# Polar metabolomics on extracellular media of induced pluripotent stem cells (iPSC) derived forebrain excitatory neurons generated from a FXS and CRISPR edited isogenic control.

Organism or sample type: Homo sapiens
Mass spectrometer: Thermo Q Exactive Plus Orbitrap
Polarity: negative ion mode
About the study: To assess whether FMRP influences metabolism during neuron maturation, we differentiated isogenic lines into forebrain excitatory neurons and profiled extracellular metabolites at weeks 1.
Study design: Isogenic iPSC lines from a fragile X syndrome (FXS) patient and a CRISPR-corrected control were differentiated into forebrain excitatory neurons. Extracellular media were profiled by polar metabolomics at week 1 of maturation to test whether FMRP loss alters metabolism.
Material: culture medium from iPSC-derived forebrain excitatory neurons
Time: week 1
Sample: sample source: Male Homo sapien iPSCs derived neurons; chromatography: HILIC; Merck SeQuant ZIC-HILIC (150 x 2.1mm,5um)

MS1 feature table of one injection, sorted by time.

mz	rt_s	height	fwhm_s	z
231.099	479	4.8e4	16	-
261.068	479	4.4e4	10	-
281.116	479	4.4e4	4	-
227.093	479	4.4e4	9	-
244.120	479	4.4e4	7	-
296.127	479	4.1e4	10	-
245.115	479	4.1e4	6	-
275.065	479	3.9e4	7	-
241.121	479	3.9e4	4	-
256.084	479	3.5e4	4	-
238.085	479	3.4e4	7	-
239.068	479	3.4e4	26	-
285.111	479	3.3e4	7	-
400.132	479	1.9e5	9	1
293.029	479	1.2e5	9	1
379.139	479	4.0e4	13	-
413.085	479	3.6e4	9	-
203.028	480	2.9e5	13	-
237.091	480	2.6e5	29	-
119.047	480	2.0e5	13	-
207.081	480	1.3e5	11	-
394.115	480	1.2e5	10	-
460.168	480	9.8e4	10	1
329.139	480	8.4e4	10	1
295.097	480	8.2e4	8	-
265.148	480	5.6e4	24	-
422.114	480	4.9e4	13	1
211.083	480	4.9e4	14	-
267.066	480	4.9e4	30	-
291.092	480	4.3e4	13	-
305.104	481	1.4e5	13	-
118.054	482	2.7e5	10	-
117.020	482	1.8e5	7	-
108.039	482	1.8e5	22	-
122.063	482	1.3e5	14	-
213.078	482	9.5e4	23	-
267.100	482	8.1e4	10	-
252.100	482	6.6e4	18	-
227.105	482	6.4e4	14	-
220.084	482	5.9e4	10	-
131.043	482	5.6e4	10	-
264.101	482	5.5e4	16	-
230.068	482	5.4e4	10	-
226.084	482	4.6e4	4	-
226.109	482	4.5e4	16	-
235.074	482	4.4e4	4	-
260.116	482	4.0e4	9	-
263.105	482	3.9e4	13	-
290.089	482	3.1e5	12	-
340.071	482	3.9e4	14	-
281.073	483	1.3e5	13	1
200.053	483	1.0e5	17	-
146.965	483	4.1e4	9	-
331.036	484	5.5e4	10	-
118.045	485	1.9e5	9	-
271.091	485	1.2e5	10	1
329.041	485	9.9e4	13	-
212.053	485	7.4e4	19	-
292.017	485	6.5e4	16	-
417.189	485	5.4e4	23	-
330.038	485	3.8e4	10	-
296.099	485	3.8e4	13	-
154.054	486	7.7e4	6	-
167.107	486	4.8e4	22	-
144.044	486	4.1e4	13	-
239.040	488	2.2e5	15	-
225.089	488	2.0e5	9	-
133.059	488	1.6e5	23	-
146.054	488	1.5e5	22	-
239.105	488	1.3e5	3	-
100.039	488	1.2e5	101	-
241.084	488	1.1e5	3	-
135.029	488	1.0e5	19	-
307.104	488	8.8e4	17	-
197.083	488	8.4e4	24	-
266.116	488	6.4e4	14	-
317.085	488	6.4e4	9	-
311.118	488	6.2e4	10	-
187.098	488	5.3e4	23	-
249.090	488	5.2e4	15	-
221.104	488	3.9e4	17	-
245.079	488	3.7e4	4	-
256.095	488	3.6e4	9	-
100.003	488	3.5e4	7	-
78.966	488	3.5e4	16	-
252.089	488	3.4e4	7	-
270.111	488	3.3e4	9	-
96.044	488	3.3e4	9	-
95.060	488	3.3e4	6	-
176.056	489	2.2e5	23	-
242.052	489	1.7e5	18	-
283.030	489	9.2e4	26	-
154.054	491	1.3e5	7	-
119.034	491	1.3e5	27	-
132.029	491	5.2e4	12	-
160.081	492	2.2e5	17	-
143.034	492	1.5e5	32	-
316.115	492	1.3e5	22	-
83.013	492	8.3e4	42	-
92.046	492	6.2e4	13	-
349.162	492	4.6e4	20	-
258.047	492	3.9e4	10	-
172.957	493	7.6e4	16	-
196.072	493	7.4e4	19	-
139.006	493	5.1e4	17	-
211.097	493	5.0e4	20	-
112.050	493	4.0e4	12	-
359.120	493	3.8e4	15	-
123.901	493	3.5e4	6	-
332.118	494	6.2e4	13	-
155.058	495	2.5e5	19	-
547.170	495	1.0e5	12	1
167.057	495	5.5e4	39	-
399.046	495	4.5e4	58	-
103.039	495	4.3e4	9	-
282.034	495	3.3e4	10	-
286.102	495	5.9e4	7	-
154.068	496	1.3e5	14	-
187.072	496	1.2e5	13	-
346.056	496	5.5e4	13	-
361.008	496	4.5e4	16	-
369.110	497	7.6e4	16	-
85.028	498	2.7e5	45	-
140.046	498	7.2e4	16	-
239.064	498	7.1e4	7	-
108.044	498	6.2e4	63	-
308.119	498	5.7e4	13	-
95.060	498	4.6e4	10	-
77.968	498	4.4e4	29	-
227.064	498	3.2e4	4	-
144.056	499	2.6e5	19	-
213.089	499	2.0e5	16	-
158.046	499	2.0e5	16	-
108.056	499	1.7e5	26	-
161.082	499	1.7e5	9	-
196.062	499	1.6e5	16	-
185.083	499	1.6e5	17	-
183.067	499	1.6e5	16	-
94.003	499	1.4e5	9	-
211.073	499	1.2e5	13	-
155.035	499	1.2e5	13	-
145.066	499	1.2e5	10	-
169.051	499	1.1e5	16	-
182.047	499	1.1e5	11	-
191.093	499	9.5e4	16	-
162.030	499	8.8e4	9	-
110.043	499	8.4e4	16	-
172.051	499	8.1e4	16	-
135.019	499	8.0e4	14	-
228.990	499	7.8e4	34	-
115.014	499	6.8e4	9	-
170.046	499	6.7e4	17	-
215.093	499	6.6e4	10	-
197.083	499	5.8e4	17	-
190.062	499	5.7e4	17	-
182.056	499	5.4e4	10	-
219.088	499	5.3e4	14	-
468.170	499	4.4e4	13	-
215.056	499	4.3e4	22	-
187.081	499	4.3e4	7	-
168.077	499	4.1e4	10	-
250.085	499	3.3e4	10	-
187.062	501	3.1e5	13	-
95.024	501	2.9e5	74	-
117.020	501	2.3e5	7	-
125.035	501	2.2e5	23	-
184.062	501	2.1e5	16	-
214.073	501	2.1e5	37	-
135.055	501	1.6e5	19	-
147.030	501	1.4e5	9	-
158.071	501	1.4e5	11	-
230.039	501	1.3e5	10	-
200.057	501	1.2e5	17	-
162.078	501	1.2e5	11	-
111.055	501	1.1e5	45	-
226.073	501	1.0e5	10	-
135.030	501	1.0e5	6	-
205.073	501	9.6e4	13	-
101.071	501	9.5e4	14	-
151.050	501	9.0e4	19	-
148.062	501	8.2e4	14	-
117.045	501	7.7e4	10	-
149.035	501	7.5e4	9	-
212.057	501	6.8e4	11	-
185.046	501	6.7e4	22	-
84.044	501	6.0e4	19	-
153.030	501	5.9e4	14	-
144.019	501	5.9e4	13	-
207.088	501	5.9e4	9	-
268.096	501	5.8e4	5	-
164.065	501	5.6e4	6	-
238.085	501	5.4e4	7	-
126.019	501	5.2e4	13	-
227.069	501	4.9e4	6	-
97.028	501	4.9e4	29	-
201.089	501	4.7e4	9	-
344.096	501	4.2e4	11	-
259.095	501	4.1e4	6	-
240.100	501	4.1e4	9	-
490.165	501	3.9e4	13	1
273.111	501	3.6e4	6	-
254.116	501	3.6e4	4	-
226.085	501	3.6e4	6	-
370.087	501	3.5e4	11	-
271.095	501	3.5e4	7	-
227.992	502	2.1e5	71	-
381.085	502	2.1e5	8	1
146.058	502	1.3e5	14	-
163.024	502	1.3e5	13	-
361.087	502	1.1e5	8	1
157.013	502	9.4e4	13	-
356.052	502	8.9e4	14	-
229.988	502	8.9e4	42	-
154.069	502	8.6e4	11	-
459.170	502	8.1e4	7	-
99.008	502	7.1e4	39	-
481.166	502	7.0e4	9	1
95.013	502	6.6e4	27	-
292.059	502	6.6e4	10	-
201.019	502	6.3e4	11	-
335.095	502	6.2e4	11	-
133.013	502	4.4e4	9	-
319.027	502	4.2e4	10	-
90.932	502	4.0e4	6	-
301.059	502	3.3e4	11	-
358.047	502	3.3e4	16	-
297.009	502	3.3e4	9	-
329.078	502	3.5e4	11	-
103.002	503	2.0e5	14	-
72.992	503	1.5e5	14	-
166.022	503	8.3e4	13	-
380.088	503	6.5e4	8	-
475.148	503	4.5e4	10	1
528.162	503	4.3e4	19	-
356.150	503	4.2e4	13	-
529.159	504	1.3e5	17	1
117.019	505	6.3e4	9	-
434.140	505	4.6e4	10	-
180.066	505	4.1e4	17	-
257.079	505	4.0e4	16	-
115.050	505	3.8e4	13	-
168.014	505	3.3e4	6	-
145.118	505	3.3e4	6	-
113.035	506	1.6e5	22	-
222.098	506	6.0e4	14	-
122.071	506	3.2e4	14	-
655.230	507	3.4e4	11	1
509.161	508	1.3e5	13	-
163.039	508	4.1e4	17	-
114.019	509	1.2e5	59	-
132.049	509	3.8e4	12	-
299.098	509	7.8e4	14	-
490.186	511	4.6e4	13	-
203.067	511	3.6e4	12	-
341.088	512	9.7e4	12	-
162.048	512	6.7e4	39	-
578.195	512	6.6e4	12	-
308.098	512	4.6e4	23	-
344.117	512	4.6e4	14	-
78.966	512	3.3e4	6	-
470.152	512	1.3e5	14	-
609.209	512	1.1e5	10	1
341.092	512	7.6e4	13	-
579.209	512	6.7e4	17	-
499.187	512	3.5e4	16	-
580.245	512	3.2e4	17	-
387.115	514	1.7e5	14	1
134.071	514	8.4e4	9	-
705.209	514	8.4e4	13	-
135.030	514	6.8e4	26	-
104.024	514	4.5e4	7	-
98.035	514	4.2e4	10	-
137.046	514	3.6e4	7	-
149.035	514	3.5e4	6	-
153.030	514	3.3e4	10	-
111.008	515	5.1e4	29	-
167.107	515	4.0e4	9	-
212.067	515	3.6e4	14	-
495.145	515	3.5e4	14	-
579.242	515	1.3e5	14	-
125.023	516	1.5e5	45	-
212.057	516	6.8e4	19	-
77.968	516	4.5e4	71	-
147.055	516	4.3e4	16	-
502.199	516	4.1e4	18	-
363.079	516	3.9e4	13	-
379.057	516	3.7e4	14	-
235.073	516	3.2e4	6	-
363.091	517	2.9e5	16	1
518.161	517	6.7e4	14	1
511.215	517	5.6e4	14	1
553.215	517	3.7e4	17	1
503.175	517	3.2e4	12	-
635.293	518	3.8e4	16	1
154.054	519	4.6e4	22	-
117.019	521	8.0e4	7	-
345.142	521	5.5e4	12	1
211.097	521	3.9e4	70	-
137.046	521	3.7e4	7	-
265.084	521	3.5e4	14	-
141.066	521	3.5e4	6	-
117.045	521	3.2e4	9	-
468.134	522	8.8e4	9	1
205.073	522	7.3e4	13	-
94.003	522	4.5e4	7	-
190.062	522	4.1e4	17	-
118.004	522	3.9e4	9	-
104.024	522	3.9e4	7	-
220.084	522	3.3e4	6	-
284.099	524	7.0e4	15	-
123.901	524	3.7e4	35	-
258.071	525	5.1e4	7	-
272.087	527	7.5e4	16	-
154.055	527	7.2e4	9	-
154.068	527	7.0e4	7	-
102.018	527	4.2e4	38	-
303.069	527	3.7e4	17	-
160.081	528	1.2e5	20	-
155.058	528	1.1e5	22	-
315.025	528	1.0e5	18	-
218.068	528	3.5e4	7	-
167.107	528	3.4e4	29	-
247.025	528	7.6e4	13	-
154.055	529	8.5e4	9	-
162.055	529	3.5e4	25	-
77.027	529	3.2e4	10	-
315.124	530	4.6e4	13	-
72.008	531	2.4e5	16	-
278.001	531	1.8e5	16	-
217.063	531	1.2e5	10	-
108.041	531	1.0e5	13	-
253.042	531	9.8e4	12	1
106.068	531	6.4e4	12	-
105.031	531	5.5e4	16	-
336.090	531	5.0e4	10	1
358.073	531	4.7e4	10	-
144.045	531	4.1e4	35	-
358.085	531	4.0e4	9	-
163.039	531	3.8e4	36	-
374.050	531	3.6e4	12	-
78.966	531	3.6e4	26	-
139.006	531	3.2e4	36	-
275.024	531	4.1e4	13	-
130.050	532	2.8e5	14	-
144.027	532	1.6e5	16	-
356.099	532	1.2e5	12	1
159.992	532	8.5e4	23	-
253.029	532	5.4e4	13	-
269.007	532	4.6e4	13	-
317.020	532	4.2e4	17	-
115.050	532	3.6e4	13	-
181.014	532	3.4e4	13	-
104.068	532	3.4e4	14	-
239.040	534	2.0e5	22	-
331.114	534	1.5e5	26	-
144.014	534	8.8e4	16	-
166.009	534	4.2e4	20	-
156.029	534	4.2e4	10	-
128.932	535	2.5e5	151	-
192.051	535	1.0e5	48	-
146.965	535	5.3e4	36	-
281.075	535	3.6e4	16	-
100.003	535	3.3e4	9	-
245.075	537	6.1e4	23	1
151.039	537	4.3e4	70	-
199.985	537	4.2e4	23	-
264.073	537	4.7e4	13	-
90.970	538	2.4e5	74	-
147.029	538	1.8e5	16	-
131.082	538	9.3e4	15	-
144.014	538	8.5e4	7	-
184.007	538	5.7e4	19	-
162.040	538	3.8e4	17	-
231.981	538	3.6e4	10	-
180.066	538	3.2e4	17	-
174.088	540	5.9e4	13	-
130.929	540	4.6e4	67	-
180.033	540	3.9e4	7	-
88.039	541	2.7e5	7	-
176.043	541	1.8e5	46	-
91.049	541	5.6e4	12	-
154.011	542	6.8e4	13	-
216.036	542	5.8e4	31	-
78.958	542	4.4e4	29	-
155.035	544	8.0e4	7	-
117.020	544	7.9e4	16	-
217.073	544	5.1e4	22	-
203.057	544	5.1e4	23	-
170.046	544	5.0e4	25	-
185.046	544	4.9e4	23	-
135.019	544	4.9e4	32	-
158.054	544	4.7e4	20	-
215.093	544	4.5e4	23	-
149.035	544	4.4e4	17	-
115.029	544	4.3e4	7	-
180.077	544	4.3e4	58	-
190.062	544	4.2e4	25	-
147.055	544	4.2e4	22	-
215.068	544	3.7e4	7	-
144.019	544	3.6e4	16	-
